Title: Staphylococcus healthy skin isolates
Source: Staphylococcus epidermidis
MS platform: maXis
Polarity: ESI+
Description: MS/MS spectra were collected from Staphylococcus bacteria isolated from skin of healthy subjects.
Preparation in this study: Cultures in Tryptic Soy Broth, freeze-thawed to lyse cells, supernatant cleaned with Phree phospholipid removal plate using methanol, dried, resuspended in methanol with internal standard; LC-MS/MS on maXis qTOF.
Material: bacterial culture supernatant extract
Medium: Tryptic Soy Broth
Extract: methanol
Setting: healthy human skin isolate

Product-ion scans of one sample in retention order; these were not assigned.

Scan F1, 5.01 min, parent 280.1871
<productMz>111.0803 138.0947 149.0902 166.0873 185.0204 193.0867 205.0730 233.1309 236.1364 241.0217 278.1975 280.1881</productMz>
<intensity>201 156 52 97 211 185 55 110 120 159 182 999</intensity>

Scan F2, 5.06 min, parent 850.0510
<productMz>120.0631 165.0923 271.0236 301.2065 374.1660 385.1512 442.2619 451.9543 477.2702 500.7308 506.2386 516.1968 521.0504 563.9528 583.9537 652.2646 655.9756 726.8368 807.9060 807.9996 808.9983 850.0536</productMz>
<intensity>108 108 167 112 119 110 110 158 127 132 114 158 112 125 136 114 178 112 154 999 382 130</intensity>

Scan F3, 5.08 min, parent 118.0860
<productMz>117.0577 118.0855</productMz>
<intensity>109 999</intensity>

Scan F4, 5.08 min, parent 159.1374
<productMz>85.0267 86.0763 89.0566 93.0534 99.0855 103.0735 118.0641 142.0822 159.1344</productMz>
<intensity>164 133 83 119 171 152 183 38 999</intensity>

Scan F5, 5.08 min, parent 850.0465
<productMz>86.0988 142.9428 213.0882 268.0726 281.2235 296.8389 313.1536 335.1466 359.9485 431.9459 451.9624 523.9440 543.9932 584.2030 675.9821 807.8484 807.9116 808.0083 808.9894 810.0011 813.1716 850.0569</productMz>
<intensity>112 156 135 129 120 123 141 106 114 156 168 154 108 125 226 108 123 999 239 127 108 347</intensity>

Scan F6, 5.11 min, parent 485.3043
<productMz>116.0724 117.0737 123.0386 175.0700 195.0560 217.0910 228.1054 236.0607 243.1376 262.1062 317.1715 347.0720 397.1833 436.2048 438.2228 440.2508 445.8463 452.0809 454.1490 466.1911 483.2132</productMz>
<intensity>480 759 999 493 613 853 866 307 507 786 640 466 799 413 453 586 666 440 253 307 466</intensity>

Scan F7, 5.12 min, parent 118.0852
<productMz>117.0490 118.0865 118.1279</productMz>
<intensity>25 999 102</intensity>

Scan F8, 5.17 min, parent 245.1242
<productMz>181.9896 198.1218 229.1198 243.1415 245.1229</productMz>
<intensity>168 187 131 121 999</intensity>

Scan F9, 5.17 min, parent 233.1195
<productMz>132.1023 161.1388 193.0866 216.0881 233.1160</productMz>
<intensity>233 376 458 383 999</intensity>

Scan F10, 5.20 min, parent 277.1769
<productMz>82.0284 168.9871 193.1355 195.1244 211.1477 217.0601 218.0696 219.1507 223.0320 233.1371 236.0964 259.0448 270.9691 277.1743</productMz>
<intensity>461 142 178 178 200 160 164 171 247 174 276 200 171 999</intensity>

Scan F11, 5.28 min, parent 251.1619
<productMz>95.0525 137.1301 138.0728 139.0405 155.0691 187.9956 195.1010 196.1059 211.0300 215.1785 227.1227 251.1600</productMz>
<intensity>74 66 100 96 54 50 223 52 98 107 107 999</intensity>

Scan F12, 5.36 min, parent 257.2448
<productMz>85.1005 88.0642 125.0985 197.1387 235.1487 241.1599 251.1121</productMz>
<intensity>433 533 999 566 400 599 333</intensity>

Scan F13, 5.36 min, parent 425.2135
<productMz>164.9289 167.0367 167.0609 185.0398 185.1619 213.0648 223.1588 230.1030 248.1119 262.0911 266.1287 267.1133 267.1339 280.1454 281.1500 294.1194 308.0993 308.1367 309.1427 405.2391 407.2069 425.2084</productMz>
<intensity>124 129 458 167 138 188 126 119 124 174 524 119 136 999 198 212 107 644 102 100 112 500</intensity>

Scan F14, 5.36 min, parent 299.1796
<productMz>229.0304 239.2295 241.0427 257.2454 258.2357 272.1612 299.1812</productMz>
<intensity>126 82 87 259 116 31 999</intensity>

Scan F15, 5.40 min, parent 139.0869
<productMz>109.0792 120.0471 139.0893</productMz>
<intensity>148 107 999</intensity>

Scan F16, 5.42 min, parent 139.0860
<productMz>91.0515 139.0862</productMz>
<intensity>95 999</intensity>

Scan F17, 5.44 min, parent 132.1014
<productMz>86.0921 86.9082 121.9631 132.0996</productMz>
<intensity>161 43 177 999</intensity>

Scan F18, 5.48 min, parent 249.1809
<productMz>124.0816 247.2096 249.1778</productMz>
<intensity>68 49 999</intensity>

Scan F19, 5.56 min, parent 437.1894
<productMz>104.0524 195.1163 239.0939 249.9469 260.9348 340.0789 376.0991 400.1926 413.1214 435.2479 437.1857</productMz>
<intensity>166 264 140 98 166 111 166 104 98 225 999</intensity>

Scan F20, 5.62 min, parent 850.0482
<productMz>175.9838 235.9681 245.9359 291.9002 319.9311 414.7802 419.9715 420.1272 439.9868 440.0352 454.9345 546.2625 656.9764 667.0520 667.8943 675.9866 789.9979 807.8663 808.0063 809.0167 810.9280 850.0541</productMz>
<intensity>165 191 296 165 216 143 169 204 162 162 140 194 169 175 181 350 146 156 999 363 165 557</intensity>

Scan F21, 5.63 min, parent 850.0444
<productMz>229.1510 230.1207 244.8588 248.9169 298.9759 299.9340 348.9887 362.9249 379.0154 429.0686 446.9926 523.9590 584.8886 656.1606 657.9313 675.9803 695.9903 807.9132 808.0071 808.9056 809.0140 850.0396</productMz>
<intensity>75 100 75 122 67 163 67 108 83 75 121 69 83 67 80 99 69 129 999 80 180 340</intensity>

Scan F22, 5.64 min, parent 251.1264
<productMz>123.0459 222.1656 229.0468 251.1228</productMz>
<intensity>168 49 171 999</intensity>

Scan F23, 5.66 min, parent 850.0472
<productMz>194.0002 226.9138 230.0969 234.9611 258.1607 299.8874 318.9474 319.9245 334.1382 357.9423 360.9150 523.9573 557.2074 558.2315 584.3948 635.9741 641.1064 675.9872 713.1891 807.9951 808.9908 809.0320</productMz>
<intensity>142 111 122 126 105 116 122 102 146 146 107 155 164 109 100 111 109 111 131 999 264 277</intensity>

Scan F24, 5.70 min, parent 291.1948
<productMz>101.0104 121.0861 142.9909 160.0583 161.0993 203.1010 217.1605 219.1763 222.8859 233.1531 237.1143 248.0290 249.1815 250.1536 250.1852 250.9763 251.1136 256.2398 259.1593 271.1710 288.8890 291.1991</productMz>
<intensity>109 127 77 60 153 69 57 79 77 45 60 85 999 96 238 55 112 82 44 87 45 580</intensity>

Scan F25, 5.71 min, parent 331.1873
<productMz>199.1749 215.1237 244.1149 245.1190 249.2206 253.0874 255.2438 289.1238 289.1981 295.2171 306.0369 307.0480 331.1892</productMz>
<intensity>207 219 179 127 151 191 147 115 44 143 135 119 999</intensity>

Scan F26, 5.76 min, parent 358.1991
<productMz>80.9508 90.9778 188.1172 299.1620 300.0043 300.1678 301.0228 301.1675 301.2231</productMz>
<intensity>116 90 55 999 114 140 95 43 42</intensity>

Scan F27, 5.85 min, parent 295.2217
<productMz>151.1393 197.1271 221.1210 222.1123 232.9406 233.1472 234.1738 252.9053 253.1683 274.0229 293.1612 293.2065</productMz>
<intensity>70 120 159 107 169 167 147 102 145 82 222 999</intensity>

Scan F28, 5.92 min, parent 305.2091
<productMz>91.0420 111.0398 209.1285 246.1015 281.9314 305.2060</productMz>
<intensity>236 65 140 164 48 999</intensity>

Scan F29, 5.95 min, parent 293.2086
<productMz>176.0568 179.1097 180.1019 234.0417 249.2088 258.0990 271.0511 291.1819</productMz>
<intensity>606 984 606 620 741 817 590 999</intensity>

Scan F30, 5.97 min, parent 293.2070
<productMz>164.1051 171.1202 175.1165 181.0873 221.1142 222.1143 233.1182 235.1033 250.1560 272.1890 277.1725 278.2872 291.1856 293.2056</productMz>
<intensity>103 58 80 54 432 108 147 87 72 79 89 86 96 999</intensity>

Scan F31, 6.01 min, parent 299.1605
<productMz>82.9479 124.0381 203.0764 236.9729 239.2354 240.2184 241.0083 245.1216 257.2180 257.2548 265.0579 277.0840 279.2356 280.2964 282.2966 297.1523</productMz>
<intensity>389 662 623 921 870 467 662 779 532 701 571 636 999 571 441 597</intensity>

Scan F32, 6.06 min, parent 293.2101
<productMz>195.1154 199.0729 209.9087 233.1222 276.9219 277.1839</productMz>
<intensity>754 999 320 773 566 961</intensity>

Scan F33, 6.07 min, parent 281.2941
<productMz>115.9063 167.0560 185.0594 225.1886 263.2293 281.2914</productMz>
<intensity>51 28 41 66 46 999</intensity>

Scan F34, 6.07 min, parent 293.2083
<productMz>197.0985 235.1671 277.1910 288.9089 293.2050</productMz>
<intensity>122 72 108 88 999</intensity>

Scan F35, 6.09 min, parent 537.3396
<productMz>199.0976 299.0984 303.1090 305.0772 319.1924 324.0781 337.2225 346.9537 424.3271 435.3347 441.1761 472.1543 473.4132 491.4326 522.2636 537.3360</productMz>
<intensity>53 69 47 59 52 55 29 59 57 37 33 55 37 28 59 999</intensity>

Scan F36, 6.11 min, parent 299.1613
<productMz>119.0741 177.0897 187.1638 215.0776 242.2845 250.0953 257.2483 258.2587 263.2260 297.2391 299.1568</productMz>
<intensity>202 81 177 166 50 182 212 136 86 121 999</intensity>

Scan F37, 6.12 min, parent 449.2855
<productMz>106.0450 149.0901 165.0562 316.8094 329.2362 361.0193 369.1779 379.1808 391.1413 409.1633 411.2270 414.0329 421.1654 424.1024 449.2874</productMz>
<intensity>363 174 170 150 209 134 158 118 241 55 209 107 162 75 999</intensity>

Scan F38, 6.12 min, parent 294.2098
<productMz>161.0965 164.9343 203.1049 207.1046 221.1235 233.0683 235.0973 237.0974 238.1433 259.1103 270.0576 290.0222 292.2530</productMz>
<intensity>643 330 923 584 999 339 457 432 347 296 406 110 339</intensity>

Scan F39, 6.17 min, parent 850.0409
<productMz>185.9527 197.1624 227.0080 245.0984 248.9157 258.0987 321.0994 359.9489 360.7867 411.9248 431.9196 431.9582 543.9497 563.9999 655.9824 695.0112 723.1295 785.4568 807.9973 808.6823 809.0003 850.0319</productMz>
<intensity>106 141 136 114 114 121 134 119 121 131 164 220 257 136 136 93 144 108 999 146 318 356</intensity>

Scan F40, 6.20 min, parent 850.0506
<productMz>173.1176 215.1508 238.9651 248.9066 249.9039 282.8419 297.9345 319.9328 326.7023 329.2250 396.2782 421.9749 468.9824 483.9654 579.2214 583.9763 675.9818 678.9503 769.1343 808.0119 808.9958 850.0552</productMz>
<intensity>149 202 185 179 146 215 159 261 149 185 185 146 172 162 149 159 380 205 189 999 275 900</intensity>

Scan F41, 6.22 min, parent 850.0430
<productMz>167.9451 185.9495 197.0099 203.0840 245.9302 248.9216 270.9110 299.9353 317.9411 319.9844 328.1505 415.0460 543.9337 563.9718 583.9789 635.6896 696.0289 807.8397 807.8889 808.0080 808.9818 850.0549</productMz>
<intensity>151 145 160 151 206 239 160 157 279 160 136 157 221 136 157 154 136 160 173 999 245 427</intensity>

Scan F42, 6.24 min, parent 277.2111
<productMz>95.0887 166.0867 179.1045 217.0143 221.1398 261.0777 277.2145</productMz>
<intensity>162 147 125 140 118 80 999</intensity>

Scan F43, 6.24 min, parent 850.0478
<productMz>245.9272 269.1146 319.8873 319.9305 322.8269 357.9390 380.2052 386.7418 431.0830 432.9397 449.9609 515.9529 554.9479 655.9747 656.2036 675.9883 730.9509 783.0239 807.9968 808.9545 808.9995 850.0524</productMz>
<intensity>180 127 106 143 103 170 93 106 111 95 140 138 125 143 90 228 98 103 999 114 125 337</intensity>

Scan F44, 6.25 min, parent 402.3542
<productMz>86.0941 111.0375 173.0743 188.1357 218.0923 239.2287 244.1314 283.2611 284.2385 285.2563 287.1799 289.1741 308.9393 346.3945 347.2852 369.0620 382.2877 385.2731 386.3135 402.3508</productMz>
<intensity>219 203 183 227 195 171 211 896 127 275 60 259 143 72 155 111 103 179 72 999</intensity>

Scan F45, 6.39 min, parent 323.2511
<productMz>227.1763 247.2304 285.7002 301.0388 308.2291 314.1946 323.2552</productMz>
<intensity>84 136 36 94 73 52 999</intensity>

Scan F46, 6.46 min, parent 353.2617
<productMz>97.0640 97.1007 111.0742 133.9890 197.1740 223.0773 257.2410 289.1009 295.0699 295.2990 307.0635 309.1693 326.0667 326.1999 331.3136 332.2769 333.2198 351.2476 351.3489 353.2646</productMz>
<intensity>39 59 43 32 44 49 54 23 15 11 53 33 55 50 51 17 13 196 13 999</intensity>

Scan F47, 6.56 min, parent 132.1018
<productMz>86.0810 86.0959 121.9616 132.0993</productMz>
<intensity>209 383 54 999</intensity>

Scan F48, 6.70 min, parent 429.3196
<productMz>115.1246 164.9261 171.0848 239.2285 284.1187 291.1824 324.3191 341.2968 345.1762 351.0245 371.1287 393.3122 396.0379 406.1438 406.9336 411.3040 427.3694 429.3205</productMz>
<intensity>241 146 182 221 146 126 111 122 59 241 186 103 213 87 55 115 166 999</intensity>

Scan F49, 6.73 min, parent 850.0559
<productMz>236.9605 248.9162 299.9332 342.3235 346.9784 348.9668 351.2383 353.0420 389.1459 401.2040 402.8398 408.1388 439.9017 543.9650 557.2941 583.9595 675.0239 675.9731 807.9363 808.0099 809.0090 809.8741</productMz>
<intensity>133 262 194 158 142 162 158 155 152 220 158 175 152 155 207 184 139 217 314 999 233 136</intensity>

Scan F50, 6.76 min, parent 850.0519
<productMz>183.9438 198.0763 246.9220 288.0033 325.1943 339.9374 370.7294 425.2726 449.2434 449.8048 452.3065 506.9748 538.6833 563.9838 584.0039 675.9794 807.7901 807.8814 807.9979 809.0108 835.3103 850.0480</productMz>
<intensity>68 125 208 92 165 97 128 194 123 125 113 80 165 66 118 102 64 154 999 123 68 496</intensity>

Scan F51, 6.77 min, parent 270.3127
<productMz>269.0782 270.2407 270.3150 270.5018</productMz>
<intensity>204 85 999 52</intensity>

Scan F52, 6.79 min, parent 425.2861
<productMz>226.1207 235.8741 281.3405 299.2345 309.2827 309.8990 337.1987 348.0231 423.2739</productMz>
<intensity>736 999 684 859 701 947 210 631 631</intensity>

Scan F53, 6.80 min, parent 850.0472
<productMz>164.9518 186.1230 206.9473 222.1403 225.0308 236.9442 278.1565 287.9733 307.0928 342.9091 360.0266 456.7233 563.7657 567.2330 573.2987 586.2393 675.9764 697.9535 808.0020 808.9857 810.0151 850.0457</productMz>
<intensity>179 182 154 151 119 151 207 126 154 157 185 232 157 135 210 132 267 126 999 141 195 427</intensity>

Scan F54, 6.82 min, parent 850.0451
<productMz>246.9178 259.1248 267.9608 319.9314 323.0487 407.1197 419.8826 451.3106 457.1691 489.0746 501.1225 536.2943 565.0049 592.8869 655.9655 675.9430 771.1461 778.5555 807.9069 807.9962 809.0029 850.0353</productMz>
<intensity>169 160 160 146 172 172 153 163 130 143 160 130 146 150 221 179 130 143 195 999 218 430</intensity>

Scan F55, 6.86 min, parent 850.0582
<productMz>120.0780 177.0450 299.9218 399.1303 421.3128 427.2945 443.3125 449.2823 449.3150 451.3338 515.9574 518.9828 531.2167 543.9672 562.1494 563.9613 627.9795 655.9721 675.9832 807.9928 808.9955 850.0616</productMz>
<intensity>189 128 192 139 120 128 133 218 133 136 179 149 192 184 128 216 136 205 290 999 181 226</intensity>

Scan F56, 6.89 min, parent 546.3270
<productMz>119.0861 142.9192 190.0993 233.0445 263.0480 264.0418 319.1038 320.1131 372.9098 375.1696 376.1788 377.1877 431.2347 432.2007 432.2415 487.1692 487.2408 487.2965 487.4926 488.3008 489.3149 509.2639</productMz>
<intensity>59 125 63 64 555 305 618 150 57 999 317 80 475 102 146 66 88 944 69 320 85 80</intensity>

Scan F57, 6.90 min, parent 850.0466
<productMz>211.9436 247.9425 299.9260 318.9221 323.1038 345.2435 381.2061 404.9252 451.9517 452.3021 474.9353 531.2621 532.2728 547.2496 562.9558 676.0020 693.9747 807.7643 807.8493 807.9869 809.0333 832.1974</productMz>
<intensity>114 102 175 148 95 114 182 114 121 119 119 107 97 114 90 143 92 95 97 999 167 109</intensity>

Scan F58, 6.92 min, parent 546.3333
<productMz>243.0749 251.0934 258.1321 263.0443 303.0081 313.2805 319.1078 320.1062 374.3305 375.1635 375.2047 376.1721 431.2357 432.2337 433.2218 441.3775 487.2042 487.2896 488.2787 488.3063 490.2907 543.1075</productMz>
<intensity>109 143 97 999 163 109 470 286 135 893 303 272 641 206 129 172 212 947 407 524 120 109</intensity>

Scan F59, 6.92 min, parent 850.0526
<productMz>184.9545 189.0739 197.0871 218.0842 226.9151 229.0131 247.0140 339.1225 340.2273 341.2165 451.2210 522.2856 543.9679 544.0126 563.8885 563.9775 807.9559 808.0129 808.9899 810.0131 847.2596 850.0444</productMz>
<intensity>115 170 123 154 129 143 137 137 148 137 135 132 230 143 132 178 272 999 263 118 140 313</intensity>

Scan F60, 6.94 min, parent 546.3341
<productMz>142.9469 175.1432 191.0846 243.0755 263.0463 279.0846 291.0964 302.8428 319.1293 320.1128 321.3380 375.1342 375.1706 376.1809 431.1857 431.2508 433.2531 487.2596 487.2976 488.2983 489.2754 543.7600</productMz>
<intensity>179 158 137 165 731 137 148 148 237 261 227 230 999 230 216 402 144 347 759 309 189 165</intensity>

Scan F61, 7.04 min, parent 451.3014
<productMz>80.9487 168.0835 235.0727 413.3394 431.3154 435.3021 436.1558</productMz>
<intensity>718 796 874 999 422 593 468</intensity>

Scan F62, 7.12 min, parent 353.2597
<productMz>99.0607 313.2984 331.2934 332.2892 353.2636</productMz>
<intensity>236 184 156 52 999</intensity>

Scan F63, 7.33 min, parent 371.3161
<productMz>107.0839 177.1670 222.1923 249.1231 289.3095 299.2744 313.0641 317.2672 331.2204 335.2998 369.2541 369.2971 371.3184</productMz>
<intensity>153 252 129 139 123 166 149 176 53 189 120 179 999</intensity>
